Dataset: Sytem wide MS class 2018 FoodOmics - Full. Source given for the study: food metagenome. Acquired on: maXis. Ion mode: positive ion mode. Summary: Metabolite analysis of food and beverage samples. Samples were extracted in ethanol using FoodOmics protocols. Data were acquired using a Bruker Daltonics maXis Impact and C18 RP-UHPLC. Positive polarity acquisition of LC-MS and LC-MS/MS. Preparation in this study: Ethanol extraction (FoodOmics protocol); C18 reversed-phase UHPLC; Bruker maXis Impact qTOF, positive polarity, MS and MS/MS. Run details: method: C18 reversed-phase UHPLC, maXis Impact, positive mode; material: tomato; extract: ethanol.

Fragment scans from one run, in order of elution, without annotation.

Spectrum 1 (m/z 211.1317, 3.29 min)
strong (>30%): 140.0496 167.0607 185.0707
medium (5-30%): 168.0626 211.1304

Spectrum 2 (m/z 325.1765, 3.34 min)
strong (>30%): 146.0599 148.0750 175.1230 221.1284 325.1767
medium (5-30%): 98.0597 119.0598 131.0863 133.0769 147.0672 174.0543 176.1264 193.1324 222.1315 231.1136 239.1382 259.1102 277.1197

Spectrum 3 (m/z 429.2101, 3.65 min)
strong (>30%): 142.0988 250.1923 268.2015 429.2092
medium (5-30%): 107.0594 120.0849 124.0869 125.0717 247.0867 251.1949 265.1012 267.1535 269.2041 427.1970
weak (<5%): 81.0451 127.0390 249.1254 267.1196

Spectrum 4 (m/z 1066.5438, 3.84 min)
strong (>30%): 1048.5306 1049.5428
medium (5-30%): 1050.5315
weak (<5%): 592.3797 593.3763 1051.5408

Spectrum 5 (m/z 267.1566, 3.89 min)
strong (>30%): 206.0840 207.0896 247.0869 265.0973
medium (5-30%): 167.0603 185.0711 205.0763 208.0952 219.0918 220.0959 235.0867 248.0912
weak (<5%): 140.0497 168.0654 186.0734 209.1070 236.0894 249.0952

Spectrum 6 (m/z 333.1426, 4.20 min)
strong (>30%): 333.1428
medium (5-30%): 105.0717 130.0634 144.0818 257.1125
weak (<5%): 109.1015 161.1350 260.1239

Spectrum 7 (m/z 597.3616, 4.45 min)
strong (>30%): 595.3464 597.3613
medium (5-30%): 594.3351
weak (<5%): 127.0386 133.1024 189.1662 235.1633 297.1649 311.1117 321.1707 351.2191 437.2163 480.3066 537.3029 577.3339 579.3443 581.3582 595.2462

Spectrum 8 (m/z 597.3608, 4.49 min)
strong (>30%): 595.3459 597.3602
medium (5-30%): 594.3305
weak (<5%): 145.0972 192.0637 207.1434 277.2183 297.1707 313.1462 321.1689 323.1814 325.1935 537.3043 577.3290 579.3530 580.3506 582.3635 595.2291

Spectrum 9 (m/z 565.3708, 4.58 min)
strong (>30%): 563.3571 565.3722
weak (<5%): 107.0832 123.0796 125.0929 130.0626 173.0985 173.1335 175.1476 176.0700 184.0729 279.1608 313.1651 341.1951 353.1892 379.2509 562.2590 563.2436

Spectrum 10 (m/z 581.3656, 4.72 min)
strong (>30%): 579.3508 581.3664
weak (<5%): 120.0811 127.0397 145.0499 155.1081 161.0906 173.1193 194.0821 248.1111 251.0677 279.2328 377.2316 446.2729 447.2836 561.3331 563.3513 578.3259

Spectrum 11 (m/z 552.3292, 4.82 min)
strong (>30%): 184.0731
medium (5-30%): 104.1065 135.0794 185.0751 201.1294 219.1374 534.3107 549.3784
weak (<5%): 86.0963 105.1091 121.0658 258.1123 277.1757 339.2218 535.2850 535.3265 550.3085 550.3694

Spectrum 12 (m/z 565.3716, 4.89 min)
strong (>30%): 563.3555 565.3710
weak (<5%): 121.1005 123.0812 184.0744 242.1177 277.2155 279.1560 280.1587 289.0555 309.2014 310.1034 312.1938 381.2274 545.2415 545.7634 547.3539 562.3440

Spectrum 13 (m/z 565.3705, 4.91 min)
strong (>30%): 563.3558 565.3715
weak (<5%): 109.0989 123.1187 155.1052 225.1098 277.1853 278.2223 279.1552 361.2371 363.2461 381.2205 430.2782 545.3486 547.3599 562.3449 563.2300 563.2746

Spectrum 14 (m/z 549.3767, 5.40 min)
strong (>30%): 547.3610 549.3761
weak (<5%): 184.0717 207.1331 247.1324 279.1566 323.1844 325.1981 335.2152 345.2465 361.2405 363.2139 443.3197 529.3487 531.3624 532.3766 546.3444

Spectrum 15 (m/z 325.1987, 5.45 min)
strong (>30%): 325.1993
medium (5-30%): 147.0776 307.1899 323.1809
weak (<5%): 91.0529 97.0284 107.0852 145.0999

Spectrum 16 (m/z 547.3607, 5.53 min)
strong (>30%): 547.3610
medium (5-30%): 545.3448
weak (<5%): 137.0937 147.1185 151.1129 159.1165 184.0740 363.2110 369.1837 375.2111 494.0067 529.3499 544.3242

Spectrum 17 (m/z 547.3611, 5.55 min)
strong (>30%): 547.3605
medium (5-30%): 545.3434
weak (<5%): 143.1108 147.1169 155.1101 184.0725 345.2446 361.2290 365.2340 369.2006 437.3401 455.3528 527.3381 529.3448 531.3685

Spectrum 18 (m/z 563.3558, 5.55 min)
strong (>30%): 561.3403 563.3550
medium (5-30%): 353.2326
weak (<5%): 109.1003 121.1005 139.1137 279.2335 335.2183 354.2319 361.2356 363.2168 375.2131 543.3291 545.3405 546.3611 547.3664 548.3621 560.3271

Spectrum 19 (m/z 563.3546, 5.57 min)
strong (>30%): 561.3401 563.3558
medium (5-30%): 353.2306
weak (<5%): 151.0735 235.1484 279.2263 325.1944 335.2198 354.2329 445.2993 504.2978 543.3270 545.3354 547.3634 560.3262 560.3595

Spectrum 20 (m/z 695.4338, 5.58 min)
strong (>30%): 353.2293 365.1839 693.4194 695.4315
medium (5-30%): 354.2305 366.1861 367.1931 369.1935 387.2050
weak (<5%): 295.2213 313.2372 335.2177 351.1848 363.2525 513.3552 692.4092

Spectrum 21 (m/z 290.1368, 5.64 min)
strong (>30%): 156.9955
medium (5-30%): 109.0276 111.0473 121.0403 251.0374 290.1367
weak (<5%): 110.0314 133.1034 140.0332 157.1021 161.0960

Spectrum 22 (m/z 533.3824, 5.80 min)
strong (>30%): 184.0733 531.3657
medium (5-30%): 104.1065 125.0001 518.3237 533.3800
weak (<5%): 86.0966 185.0753 258.1111 335.2542 497.2722 500.3207 516.3156 519.3296 530.3485 531.2958

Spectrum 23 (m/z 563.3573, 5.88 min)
strong (>30%): 561.3418 563.3566
medium (5-30%): 545.3375
weak (<5%): 184.0721 547.3635

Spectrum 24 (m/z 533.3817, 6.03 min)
strong (>30%): 184.0732 531.3657 533.3806
weak (<5%): 86.0962 104.1074 124.9986 143.1051 185.0732 258.1033 513.3499 515.3642 516.3736 530.3550

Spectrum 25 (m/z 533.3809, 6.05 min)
strong (>30%): 531.3660 533.3814
weak (<5%): 184.0735 530.3561 531.2845

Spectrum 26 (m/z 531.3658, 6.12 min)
strong (>30%): 529.3525 531.3656
medium (5-30%): 104.1045 184.0723
weak (<5%): 86.1027 125.0013 161.1292 347.2261

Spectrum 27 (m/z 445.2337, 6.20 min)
strong (>30%): 283.1507 409.2561
medium (5-30%): 269.1375 284.1507 391.2455 410.2636 411.2618 445.2323
weak (<5%): 133.0643 135.1158 392.2472

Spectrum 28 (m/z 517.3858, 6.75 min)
strong (>30%): 184.0731 515.3707
medium (5-30%): 517.3841
weak (<5%): 95.0868 104.1094 125.0000 185.0712 331.2243 461.2159 514.3545 515.2863

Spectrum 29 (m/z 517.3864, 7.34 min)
strong (>30%): 517.3861
medium (5-30%): 515.3688
weak (<5%): 184.0705 317.2102 339.1921 477.2015 514.3597

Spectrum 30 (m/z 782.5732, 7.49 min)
strong (>30%): 184.0731
medium (5-30%): 185.0762 319.2234 779.5292 782.5695

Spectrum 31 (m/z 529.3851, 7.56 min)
strong (>30%): 529.3869
medium (5-30%): 499.3776 527.3259 527.3665

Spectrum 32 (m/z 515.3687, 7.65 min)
strong (>30%): 515.3704
medium (5-30%): 513.3513

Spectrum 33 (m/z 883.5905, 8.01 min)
strong (>30%): 425.2151 481.3658
medium (5-30%): 426.2168 482.3698
weak (<5%): 283.0139 355.2234 365.1915 366.1960 427.2215 483.3740

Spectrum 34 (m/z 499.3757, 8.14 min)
strong (>30%): 497.2802 499.3768
medium (5-30%): 441.2173 497.3597
weak (<5%): 442.2216

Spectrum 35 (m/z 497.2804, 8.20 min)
strong (>30%): 495.3446
medium (5-30%): 497.2820

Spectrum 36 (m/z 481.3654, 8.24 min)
strong (>30%): 481.3658
medium (5-30%): 223.0655 225.0425 227.0274 299.0613 300.0618 355.0674 479.3506
weak (<5%): 281.0564 285.0094

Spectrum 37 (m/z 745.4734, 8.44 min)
strong (>30%): 575.5037 745.4747
medium (5-30%): 148.9980 170.9775 184.0755 195.0061 239.2355 263.2391 301.2105 325.2128 337.2639 467.2448 468.2516 576.5052 599.4970 601.5184 743.4788
weak (<5%): 489.2346

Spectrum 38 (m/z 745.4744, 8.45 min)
strong (>30%): 575.5030 745.4760
medium (5-30%): 148.9952 184.0732 325.2123 467.2504 576.5070 599.4963
weak (<5%): 195.0037 302.2133 313.2747 337.2838 489.2326 573.4857 601.5255 743.4854

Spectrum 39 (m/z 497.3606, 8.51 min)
strong (>30%): 497.3600
medium (5-30%): 495.3362

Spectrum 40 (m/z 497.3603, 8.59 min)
strong (>30%): 497.3608
weak (<5%): 495.3449

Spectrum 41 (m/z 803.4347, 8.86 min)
strong (>30%): 745.4741 746.4772
medium (5-30%): 146.9844 207.9999 621.4924 747.4803 803.4315

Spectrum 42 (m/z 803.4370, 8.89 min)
strong (>30%): 745.4756 746.4803
medium (5-30%): 146.9829 301.2113 467.2581 621.4810 747.4811 803.4343

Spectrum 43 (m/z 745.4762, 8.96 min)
strong (>30%): 745.4746
medium (5-30%): 148.9966 184.0731 195.0031 325.2090 467.2547 489.2396 575.5027
weak (<5%): 170.9812 301.2090 443.2564 465.2391 549.4828 571.4623 576.5154 599.5032 601.5150 743.4569

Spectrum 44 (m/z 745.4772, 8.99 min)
strong (>30%): 745.4747
medium (5-30%): 148.9983 184.0718 195.0028 301.2112 325.2143 467.2556 489.2410 575.5061 576.5052 601.5200
weak (<5%): 170.9813 465.2390 468.2578 599.5103 602.5228 623.4979 743.4764

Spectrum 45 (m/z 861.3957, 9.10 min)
strong (>30%): 745.4760 746.4737
medium (5-30%): 283.0193 603.5393 604.5414 747.4813 859.5237

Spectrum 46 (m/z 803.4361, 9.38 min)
strong (>30%): 745.4761 746.4786
medium (5-30%): 747.4846 803.4415
weak (<5%): 301.2108 467.2592 489.2375

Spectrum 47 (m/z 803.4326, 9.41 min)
strong (>30%): 745.4752 746.4780
medium (5-30%): 146.9834 467.2526 489.2401 747.4852 803.4351

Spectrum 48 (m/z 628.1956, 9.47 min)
strong (>30%): 223.0635 225.0419 299.0605 355.0703
medium (5-30%): 224.0650 281.0527 285.0093 286.0177 297.0786 300.0612 356.0724 357.0704 358.0701 359.0337 371.0996 372.1048 373.0813 429.0899

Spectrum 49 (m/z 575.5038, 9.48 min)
strong (>30%): 575.5016
medium (5-30%): 95.0859 109.0993 123.1150 133.1048 137.1298 161.1337 239.2385 263.2389
weak (<5%): 153.1236

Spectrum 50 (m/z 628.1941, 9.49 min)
strong (>30%): 223.0642 225.0441 285.0097 299.0612 355.0697 356.0715
medium (5-30%): 167.0553 224.0627 266.9987 281.0497 286.0119 300.0629 301.0623 357.0672 359.0294 360.0270 371.1004 373.0808

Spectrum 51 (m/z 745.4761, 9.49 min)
strong (>30%): 745.4750
medium (5-30%): 195.0031 301.2112 465.2339 467.2523 489.2343 575.5045 576.5145 743.4732
weak (<5%): 148.9965 170.9782 325.2138 443.2520 468.2545 599.5049 601.5216 621.4808 623.4982

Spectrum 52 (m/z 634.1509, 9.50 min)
strong (>30%): 634.1521
medium (5-30%): 225.0462 301.0632 356.0674 357.0659 358.0684 361.0251

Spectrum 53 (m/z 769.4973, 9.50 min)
strong (>30%): 184.0736 195.0026
medium (5-30%): 489.2354 575.5048 576.5117 577.5041 597.4960 598.4894 766.4648 767.4755 769.4923

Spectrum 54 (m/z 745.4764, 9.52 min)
strong (>30%): 745.4739
medium (5-30%): 148.9970 195.0030 301.2132 325.2115 467.2528 489.2350 575.5049 621.4897 743.4767
weak (<5%): 170.9760 302.2173 443.2553 465.2300 576.5043 599.5034 601.5226 623.5024

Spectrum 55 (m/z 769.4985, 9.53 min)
strong (>30%): 184.0729 195.0023 769.4897
medium (5-30%): 176.9958 198.9736 575.5018 576.5070 597.4824 598.4850 766.4573 767.4686
weak (<5%): 467.2505

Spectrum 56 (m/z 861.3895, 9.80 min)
strong (>30%): 283.0197 745.4778 746.4761
medium (5-30%): 575.5027 603.5287 747.4898 780.5451
weak (<5%): 743.4673

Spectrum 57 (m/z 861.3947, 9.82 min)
strong (>30%): 745.4766 746.4775
medium (5-30%): 283.0207 603.5312 604.5468 747.4704
weak (<5%): 575.5135 791.4887 859.5366

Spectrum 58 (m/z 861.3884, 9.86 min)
strong (>30%): 745.4745 746.4780
medium (5-30%): 283.0218 603.5325 747.4908 859.5656
weak (<5%): 467.2470 575.5037

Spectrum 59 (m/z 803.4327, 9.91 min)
strong (>30%): 745.4747 746.4780
medium (5-30%): 146.9797 467.2531 747.4792 803.4355
weak (<5%): 184.0736 301.2159 489.2414

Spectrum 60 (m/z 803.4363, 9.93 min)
strong (>30%): 745.4758 746.4805
medium (5-30%): 146.9827 747.4810
weak (<5%): 443.2524 467.2480 489.2344 623.5079 743.4563 748.4949 801.5129 803.4418

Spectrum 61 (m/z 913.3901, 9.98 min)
strong (>30%): 745.4752 746.4833
medium (5-30%): 747.4796 749.5134 771.4825 780.5496 781.5574

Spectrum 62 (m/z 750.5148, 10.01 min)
strong (>30%): 148.9975 623.5022 747.4836 748.4933 750.5125
medium (5-30%): 167.0050 265.2512 467.2565 469.2695 575.4977 599.5002 600.5051 601.5219 602.5159 621.4862 622.4888 624.5073 746.4866

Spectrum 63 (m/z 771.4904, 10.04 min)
strong (>30%): 195.0025 769.4835 771.4947
medium (5-30%): 149.1369 184.0735 467.2496 490.2350 491.2520 575.5031 597.4872 598.4877 768.4576

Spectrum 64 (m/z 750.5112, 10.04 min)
strong (>30%): 148.9971 601.5172 623.5027 747.4829 750.5118
medium (5-30%): 467.2520 469.2646 575.5032 602.5164 621.4863 622.4915 624.5031 625.5007 746.4874 748.4907
weak (<5%): 167.0065 576.5057 599.5083

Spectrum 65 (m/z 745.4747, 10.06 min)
strong (>30%): 745.4741
medium (5-30%): 148.9966 170.9796 195.0029 301.2124 325.2112 467.2537 489.2339 603.5345 604.5374
weak (<5%): 443.2525 465.2361 599.5003 601.5198 621.4868 623.5007 742.4839 743.4732

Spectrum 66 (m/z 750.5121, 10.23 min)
strong (>30%): 148.9965 623.5015 624.5022 747.4869 750.5129
medium (5-30%): 263.2407 265.2539 467.2541 468.2567 469.2655 599.4964 601.5180 602.5229 621.4827 622.4861 746.4805 748.4917
weak (<5%): 167.0073

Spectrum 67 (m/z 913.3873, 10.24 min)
strong (>30%): 745.4749 746.4791
medium (5-30%): 747.4782
weak (<5%): 744.4460 749.5246 771.4856 780.5592

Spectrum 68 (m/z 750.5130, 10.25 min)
strong (>30%): 148.9974 601.5193 623.4996 747.4857
medium (5-30%): 167.0080 467.2535 468.2620 469.2603 599.5055 602.5194 621.4820 622.4908 624.5022 625.5112 746.4858 748.4847 750.5130
weak (<5%): 641.5026

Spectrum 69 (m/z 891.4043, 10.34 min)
strong (>30%): 148.9973 597.4865 723.4946 724.4999
medium (5-30%): 575.5038 598.4899 725.5071 745.4842 746.4806 747.4802 771.4930 772.4928 780.5488 846.4211

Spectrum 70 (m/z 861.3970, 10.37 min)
strong (>30%): 745.4761 746.4837
medium (5-30%): 467.2504 747.4828 858.1949
weak (<5%): 858.5676 859.5352

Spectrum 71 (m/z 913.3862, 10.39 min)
strong (>30%): 745.4733 746.4802
medium (5-30%): 489.2347 747.4843 771.4942
weak (<5%): 148.9986 467.2553 744.4468 748.4806 750.5122 772.4959 911.6223

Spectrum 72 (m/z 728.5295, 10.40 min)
strong (>30%): 148.9970 577.5079 599.4915 601.5184 602.5206 725.5023
medium (5-30%): 150.9997 183.0421 263.2367 337.2740 468.2547 576.5034 578.5125 598.4922 600.4995 603.5248 724.4976 726.5048

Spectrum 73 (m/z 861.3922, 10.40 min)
strong (>30%): 745.4775 746.4786
medium (5-30%): 283.0150 467.2471 489.2307 747.4825

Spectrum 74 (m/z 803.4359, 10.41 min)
strong (>30%): 745.4757 746.4796
medium (5-30%): 146.9795 467.2502 747.4812 800.5318 803.4315
weak (<5%): 95.0861 301.2108 325.2051 489.2309 623.5010 743.4547 799.5294 800.0190 801.0311 801.5396
